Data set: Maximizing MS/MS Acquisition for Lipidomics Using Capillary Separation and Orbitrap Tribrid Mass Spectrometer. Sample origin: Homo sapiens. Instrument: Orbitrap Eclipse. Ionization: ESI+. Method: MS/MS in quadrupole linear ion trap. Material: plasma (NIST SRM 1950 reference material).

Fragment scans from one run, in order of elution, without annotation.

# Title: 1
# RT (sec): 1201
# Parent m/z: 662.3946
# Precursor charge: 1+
[80.995] 2
[86.069] 2
[184.004] 16
[202.079] 10
[310.057] 5
[426.660] 2
[503.163] 2
[510.695] 3
[521.341] 100
[644.542] 4
[645.470] 2

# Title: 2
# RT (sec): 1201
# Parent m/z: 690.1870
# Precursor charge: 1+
[68.912] 13
[82.001] 18
[83.091] 11
[95.088] 100
[96.047] 56
[97.904] 15
[109.148] 45
[110.126] 26
[125.008] 11
[142.044] 13
[151.121] 13
[167.163] 10
[177.161] 8
[184.141] 25
[212.057] 15
[213.012] 27
[301.208] 12
[411.908] 7
[435.238] 8
[440.247] 7
[441.374] 10
[476.903] 19
[497.196] 9
[510.103] 7
[511.035] 9
[512.026] 13
[520.805] 10
[544.067] 8
[548.956] 15
[577.151] 9
[593.521] 9
[617.368] 18
[618.511] 33
[624.114] 8
[631.468] 20
[649.174] 8

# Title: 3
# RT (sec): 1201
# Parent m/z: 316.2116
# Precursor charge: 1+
[54.954] 54
[56.900] 27
[57.942] 6
[61.975] 7
[70.958] 11
[81.065] 31
[81.926] 18
[85.089] 12
[91.064] 5
[92.942] 8
[97.098] 6
[115.098] 8
[121.088] 17
[122.113] 5
[123.129] 15
[127.146] 5
[128.056] 9
[139.097] 15
[140.069] 18
[141.945] 6
[148.944] 5
[150.030] 11
[173.196] 5
[175.958] 25
[184.001] 5
[203.000] 6
[203.873] 7
[204.210] 6
[215.144] 5
[216.107] 100
[225.062] 9
[226.132] 12
[227.106] 34
[256.042] 5
[260.231] 10
[274.088] 6

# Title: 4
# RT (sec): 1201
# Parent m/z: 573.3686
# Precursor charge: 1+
[70.922] 4
[74.056] 85
[75.087] 6
[95.105] 4
[123.110] 9
[137.085] 9
[183.024] 4
[184.047] 8
[195.220] 6
[212.985] 9
[228.744] 5
[239.084] 7
[319.194] 5
[333.309] 5
[356.072] 8
[369.244] 7
[371.143] 7
[388.242] 6
[398.310] 7
[405.042] 12
[413.301] 4
[414.389] 4
[426.978] 5
[443.191] 27
[444.162] 97
[444.687] 9
[461.214] 85
[462.058] 5
[474.756] 4
[476.381] 8
[499.369] 31
[500.317] 100
[500.846] 10
[517.330] 43
[555.343] 12
[555.716] 10

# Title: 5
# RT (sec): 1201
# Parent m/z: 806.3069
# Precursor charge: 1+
[73.992] 5
[79.006] 4
[81.023] 31
[83.044] 35
[85.023] 5
[86.012] 6
[93.088] 6
[95.090] 100
[97.050] 9
[98.046] 15
[109.117] 40
[111.122] 15
[112.152] 16
[123.114] 8
[151.040] 12
[152.021] 6
[154.124] 4
[168.110] 6
[184.055] 67
[184.970] 5
[194.152] 31
[196.084] 6
[212.136] 35
[226.133] 10
[230.266] 4
[267.007] 4
[307.298] 7
[310.196] 16
[311.313] 15
[489.977] 52
[490.519] 6
[574.148] 4
[615.972] 5
[658.199] 4
[747.573] 6
[788.259] 7

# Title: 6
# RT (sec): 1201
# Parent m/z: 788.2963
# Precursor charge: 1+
[69.089] 3
[80.993] 8
[83.022] 6
[85.103] 6
[95.134] 9
[97.096] 8
[98.069] 3
[100.099] 3
[111.109] 3
[113.126] 9
[114.070] 4
[123.115] 4
[138.172] 2
[249.216] 3
[250.192] 5
[266.198] 3
[267.242] 10
[268.247] 6
[270.175] 3
[292.242] 3
[310.328] 47
[311.262] 100

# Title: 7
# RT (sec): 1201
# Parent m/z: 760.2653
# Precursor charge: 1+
[69.010] 10
[71.049] 5
[74.095] 5
[83.092] 19
[85.120] 7
[85.933] 3
[95.062] 10
[97.020] 16
[97.908] 4
[112.150] 4
[114.041] 5
[140.064] 6
[154.107] 6
[168.997] 5
[170.080] 9
[184.145] 17
[185.075] 4
[196.016] 3
[210.116] 4
[239.227] 23
[240.200] 62
[241.124] 15
[266.289] 22
[282.178] 11
[283.184] 11
[284.192] 18
[300.952] 3
[361.072] 6
[362.964] 5
[489.973] 100
[504.001] 3
[534.097] 60
[618.289] 4
[674.128] 3
[684.995] 3
[744.270] 59

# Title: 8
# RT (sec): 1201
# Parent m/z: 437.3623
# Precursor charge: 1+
[54.949] 8
[57.011] 11
[67.043] 12
[69.010] 25
[71.058] 11
[81.082] 21
[95.133] 31
[97.055] 22
[107.030] 10
[109.093] 22
[111.122] 18
[121.013] 18
[123.092] 19
[125.078] 21
[135.125] 12
[137.181] 22
[139.098] 11
[149.081] 17
[151.132] 13
[163.008] 16
[165.030] 8
[167.090] 9
[177.069] 8
[181.013] 15
[193.230] 10
[219.278] 7
[221.245] 24
[233.202] 42
[237.199] 9
[303.233] 12
[325.263] 11
[377.282] 9
[381.215] 100
[383.299] 11
[401.390] 84
[419.321] 50

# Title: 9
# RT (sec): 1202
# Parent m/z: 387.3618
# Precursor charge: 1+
[56.988] 6
[85.022] 5
[275.135] 25
[331.167] 100

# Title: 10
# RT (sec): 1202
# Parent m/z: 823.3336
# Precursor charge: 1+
[70.882] 7
[79.034] 10
[81.016] 8
[95.018] 20
[97.984] 4
[102.074] 6
[109.048] 5
[123.028] 5
[124.037] 6
[124.978] 4
[137.089] 5
[139.914] 8
[168.189] 4
[184.131] 100
[185.003] 23
[205.830] 5
[222.992] 5
[262.995] 4
[265.912] 6
[284.162] 8
[302.277] 5
[340.288] 15
[401.846] 6
[433.273] 5
[441.033] 12
[441.477] 10
[490.088] 24
[500.908] 6
[521.234] 7
[639.648] 8
[665.352] 5
[682.188] 5
[718.777] 6
[771.230] 4
[786.948] 8
[805.670] 11

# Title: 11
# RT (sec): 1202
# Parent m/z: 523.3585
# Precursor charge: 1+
[81.022] 4
[85.996] 7
[89.020] 2
[97.072] 2
[105.097] 19
[109.038] 6
[123.018] 3
[125.137] 3
[132.915] 4
[158.926] 4
[180.949] 4
[184.054] 98
[185.084] 30
[223.022] 2
[258.009] 3
[265.073] 3
[305.166] 2
[340.372] 5
[355.316] 2
[365.249] 21
[365.722] 2
[381.281] 11
[386.115] 3
[403.332] 10
[421.357] 9
[425.306] 2
[463.265] 100
[487.229] 6
[487.670] 2
[488.479] 3
[505.288] 21

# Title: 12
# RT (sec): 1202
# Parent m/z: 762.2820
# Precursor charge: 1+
[69.045] 11
[71.087] 12
[86.052] 13
[97.112] 26
[98.019] 12
[111.071] 12
[114.961] 10
[149.053] 11
[169.906] 14
[184.036] 26
[203.194] 11
[239.136] 37
[240.214] 56
[241.192] 42
[266.128] 11
[267.334] 36
[283.204] 26
[284.206] 19
[285.276] 19
[289.007] 12
[301.049] 15
[411.275] 12
[414.219] 10
[416.911] 14
[441.325] 12
[450.363] 13
[489.912] 84
[490.432] 34
[491.070] 80
[533.987] 68
[534.402] 20
[534.904] 39
[535.313] 11
[661.295] 11
[701.691] 11
[745.299] 100

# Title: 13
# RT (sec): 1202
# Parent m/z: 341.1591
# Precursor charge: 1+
[54.970] 15
[56.937] 45
[57.954] 3
[66.929] 7
[69.021] 8
[71.026] 33
[72.009] 27
[73.017] 99
[74.998] 4
[81.047] 14
[83.059] 10
[85.102] 14
[91.084] 90
[93.000] 4
[95.080] 18
[96.989] 11
[99.080] 100
[102.048] 4
[109.140] 10
[111.137] 5
[120.996] 3
[123.036] 8
[135.112] 4
[137.084] 4
[147.055] 4
[149.193] 4
[159.043] 3
[173.049] 4
[177.059] 5
[186.957] 4
[234.169] 9
[235.111] 9
[284.023] 6
[285.268] 31
[323.114] 6
[324.898] 31

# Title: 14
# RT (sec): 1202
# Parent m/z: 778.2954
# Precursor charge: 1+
[73.038] 28
[91.036] 19
[148.957] 11
[167.035] 10
[223.130] 26
[224.095] 17
[225.057] 21
[240.237] 9
[283.259] 10
[285.011] 25
[286.008] 17
[287.008] 20
[299.053] 44
[300.050] 31
[300.972] 42
[301.977] 16
[355.109] 65
[356.054] 92
[357.091] 100
[358.105] 62
[359.033] 28
[360.002] 37
[360.815] 25
[361.163] 15
[362.009] 29
[371.058] 12
[372.065] 24
[373.072] 24
[374.138] 11
[429.062] 11
[430.044] 22
[431.134] 21
[432.043] 22
[489.996] 12
[534.029] 11
[744.319] 24

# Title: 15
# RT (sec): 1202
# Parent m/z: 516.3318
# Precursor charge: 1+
[102.132] 24
[119.044] 6
[135.174] 2
[387.161] 3
[404.209] 4
[443.266] 100
[460.247] 5
[498.950] 2
[499.377] 83
[499.901] 4

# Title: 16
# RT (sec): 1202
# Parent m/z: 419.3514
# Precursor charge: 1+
[57.037] 39
[71.093] 100
[85.059] 60
[148.983] 77
[167.012] 7
[401.367] 3
[419.355] 6

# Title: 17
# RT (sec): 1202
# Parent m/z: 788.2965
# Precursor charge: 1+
[69.036] 19
[71.022] 6
[73.995] 5
[82.051] 4
[85.097] 12
[86.041] 8
[95.079] 11
[96.057] 5
[97.118] 20
[98.075] 7
[100.123] 7
[110.090] 5
[113.115] 10
[114.130] 7
[115.036] 5
[124.067] 4
[125.097] 5
[138.064] 5
[151.084] 4
[182.119] 4
[184.061] 23
[251.265] 5
[267.087] 4
[268.242] 33
[269.306] 5
[270.072] 7
[294.310] 27
[310.243] 27
[311.271] 77
[312.246] 100
[490.087] 73
[533.942] 34
[688.202] 5
[728.391] 4
[772.168] 21
[772.522] 16

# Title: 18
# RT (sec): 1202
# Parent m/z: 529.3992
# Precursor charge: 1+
[86.093] 5
[102.087] 3
[104.121] 75
[184.087] 100
[258.091] 3
[346.321] 3
[417.243] 3
[473.330] 4
[511.502] 19

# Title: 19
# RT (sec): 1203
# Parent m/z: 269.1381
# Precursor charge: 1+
[42.930] 9
[56.971] 100
[58.925] 6
[60.013] 4
[69.076] 18
[80.999] 6
[82.106] 4
[82.971] 8
[84.866] 4
[88.116] 5
[88.975] 4
[97.051] 9
[99.070] 64
[100.034] 34
[102.122] 4
[109.044] 10
[109.959] 4
[111.005] 5
[132.877] 4
[135.172] 5
[143.043] 4
[149.190] 8
[154.052] 6
[158.065] 17
[167.984] 6
[169.173] 4
[172.852] 4
[175.147] 5
[205.062] 5
[209.172] 4
[209.947] 4
[214.095] 4
[220.182] 4
[228.058] 14
[242.160] 7
[252.010] 12

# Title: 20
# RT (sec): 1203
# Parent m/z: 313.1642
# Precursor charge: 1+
[54.958] 2
[56.988] 4
[91.056] 100
[98.971] 9
[148.993] 46
[225.017] 2

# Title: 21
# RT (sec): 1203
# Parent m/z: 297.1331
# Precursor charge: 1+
[54.916] 100
[56.963] 86
[66.944] 15
[69.019] 37
[71.094] 36
[72.904] 40
[79.057] 14
[81.073] 65
[83.043] 33
[84.964] 16
[90.953] 38
[92.985] 18
[95.099] 30
[97.048] 31
[107.103] 13
[109.064] 27
[121.084] 26
[123.157] 23
[124.962] 12
[133.005] 40
[135.068] 24
[139.127] 18
[149.155] 15
[157.050] 8
[165.033] 10
[171.069] 16
[225.070] 70
[225.955] 9
[226.275] 14
[226.923] 71
[227.245] 63
[228.999] 20
[241.006] 9
[279.118] 24
[281.075] 23
[282.987] 50

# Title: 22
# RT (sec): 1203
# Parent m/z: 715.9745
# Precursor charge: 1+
[356.349] 8
[356.773] 25
[383.692] 6
[384.760] 79
[398.947] 7
[399.725] 25
[400.751] 11
[425.787] 11
[426.794] 83
[441.726] 37
[442.688] 7
[467.935] 9
[468.940] 59
[472.804] 6
[483.053] 9
[483.765] 28
[484.255] 6
[494.789] 8
[496.112] 6
[510.399] 5
[510.942] 100
[511.729] 6
[514.828] 27
[515.254] 6
[515.782] 8
[516.152] 5
[521.752] 7
[522.105] 6
[536.872] 10
[537.931] 10
[542.762] 45
[564.024] 24
[564.722] 10
[578.934] 41
[591.934] 17
[606.007] 45

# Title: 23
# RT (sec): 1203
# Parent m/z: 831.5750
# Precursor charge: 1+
[184.080] 56
[184.956] 6
[301.078] 4
[315.101] 3
[413.312] 79
[441.337] 100
[741.211] 3

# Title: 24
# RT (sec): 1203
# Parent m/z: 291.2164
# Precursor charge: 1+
[56.954] 100
[58.977] 27
[66.999] 5
[69.081] 8
[70.976] 14
[81.062] 16
[83.025] 7
[97.001] 7
[98.998] 9
[105.130] 8
[107.142] 12
[109.065] 17
[115.053] 7
[121.036] 47
[123.076] 20
[133.074] 6
[137.035] 7
[149.064] 9
[151.098] 6
[157.099] 6
[161.117] 5
[163.114] 7
[165.082] 7
[175.020] 7
[177.066] 5
[193.095] 10
[197.056] 15
[203.136] 11
[217.262] 5
[221.183] 5
[227.267] 6
[233.273] 11
[235.051] 73
[245.274] 5
[255.083] 11
[273.040] 16

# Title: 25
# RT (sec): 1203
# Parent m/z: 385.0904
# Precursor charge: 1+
[56.989] 3
[73.020] 15
[80.897] 6
[84.098] 3
[91.079] 12
[98.981] 100
[102.055] 12
[109.145] 3
[123.082] 5
[132.004] 4
[142.039] 4
[143.058] 5
[149.025] 15
[160.015] 28
[166.980] 18
[169.941] 13
[171.975] 16
[187.972] 6
[202.142] 5
[216.001] 20
[221.007] 34
[225.070] 93
[225.764] 4
[226.981] 13
[239.046] 40
[242.102] 3
[243.987] 31
[261.874] 7
[283.096] 3
[295.130] 18
[299.068] 22
[312.962] 8
[335.155] 4
[337.164] 3
[356.690] 46
[367.183] 6

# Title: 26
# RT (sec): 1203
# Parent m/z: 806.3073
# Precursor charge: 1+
[97.108] 11
[98.072] 13
[109.083] 16
[123.075] 22
[137.092] 10
[149.039] 10
[151.105] 9
[152.142] 10
[159.132] 10
[184.026] 100
[185.113] 8
[213.096] 27
[227.287] 11
[241.261] 11
[253.035] 14
[311.361] 13
[314.071] 8
[367.290] 8
[370.183] 11
[397.013] 10
[405.446] 14
[416.330] 8
[441.227] 24
[442.466] 7
[470.264] 8
[482.030] 10
[489.843] 7
[491.013] 7
[496.557] 9
[507.321] 12
[533.921] 8
[622.671] 9
[637.359] 11
[665.191] 8
[722.526] 12
[789.412] 8

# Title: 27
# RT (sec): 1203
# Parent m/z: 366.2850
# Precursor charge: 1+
[56.912] 100
[58.960] 47
[68.975] 14
[69.910] 10
[71.082] 16
[83.100] 18
[84.099] 8
[84.991] 10
[86.113] 12
[87.934] 9
[93.059] 8
[95.081] 16
[97.042] 16
[98.989] 13
[101.107] 27
[109.139] 23
[110.140] 11
[111.028] 8
[113.136] 9
[115.033] 11
[117.089] 11
[123.023] 12
[135.115] 10
[156.989] 39
[161.009] 8
[175.089] 11
[186.047] 7
[202.166] 10
[221.102] 7
[228.147] 8
[252.900] 10
[285.017] 12
[306.308] 11
[310.100] 14
[324.132] 12
[331.315] 7

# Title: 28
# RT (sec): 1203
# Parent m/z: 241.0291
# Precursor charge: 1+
[54.906] 40
[56.999] 100
[66.983] 11
[68.968] 34
[70.961] 21
[73.020] 24
[82.929] 39
[85.084] 21
[95.017] 28
[97.031] 42
[99.106] 10
[100.055] 16
[101.025] 8
[105.093] 15
[107.008] 21
[109.038] 32
[111.028] 22
[114.007] 23
[119.123] 9
[121.112] 33
[123.064] 18
[125.082] 14
[133.028] 8
[135.109] 13
[139.043] 13
[142.175] 12
[157.041] 35
[159.054] 10
[163.103] 13
[167.166] 9
[171.135] 19
[181.100] 13
[185.107] 43
[205.176] 9
[213.193] 14
[223.108] 42

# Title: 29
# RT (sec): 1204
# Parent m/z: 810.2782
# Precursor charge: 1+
[83.012] 4
[99.940] 16
[173.135] 2
[184.040] 100
[216.973] 3
[294.251] 2
[312.671] 3
[315.115] 9
[316.163] 6
[333.071] 3
[341.029] 2
[374.742] 4
[393.324] 3
[394.103] 4
[413.016] 3
[413.418] 5
[414.346] 9
[422.203] 2
[441.366] 8
[460.290] 2
[470.332] 3
[515.398] 4
[538.888] 2
[541.644] 4
[591.274] 3
[624.335] 3
[632.610] 3
[634.072] 3
[664.409] 3
[666.591] 3
[669.246] 2
[690.906] 3
[717.714] 2
[777.095] 2
[778.803] 3
[790.881] 4

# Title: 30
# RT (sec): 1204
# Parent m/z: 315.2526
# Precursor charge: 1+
[54.909] 28
[55.981] 6
[56.899] 47
[61.925] 6
[67.006] 10
[68.971] 17
[71.010] 34
[81.001] 32
[85.056] 7
[91.005] 27
[92.100] 20
[93.031] 16
[95.060] 12
[97.116] 20
[107.100] 5
[111.070] 15
[119.023] 5
[121.142] 59
[131.007] 6
[139.124] 100
[147.028] 7
[148.960] 29
[149.997] 8
[151.013] 9
[157.034] 10
[159.154] 11
[161.165] 7
[173.077] 6
[175.101] 9
[185.054] 41
[187.124] 9
[203.121] 90
[225.006] 10
[226.101] 28
[227.122] 6
[287.211] 41
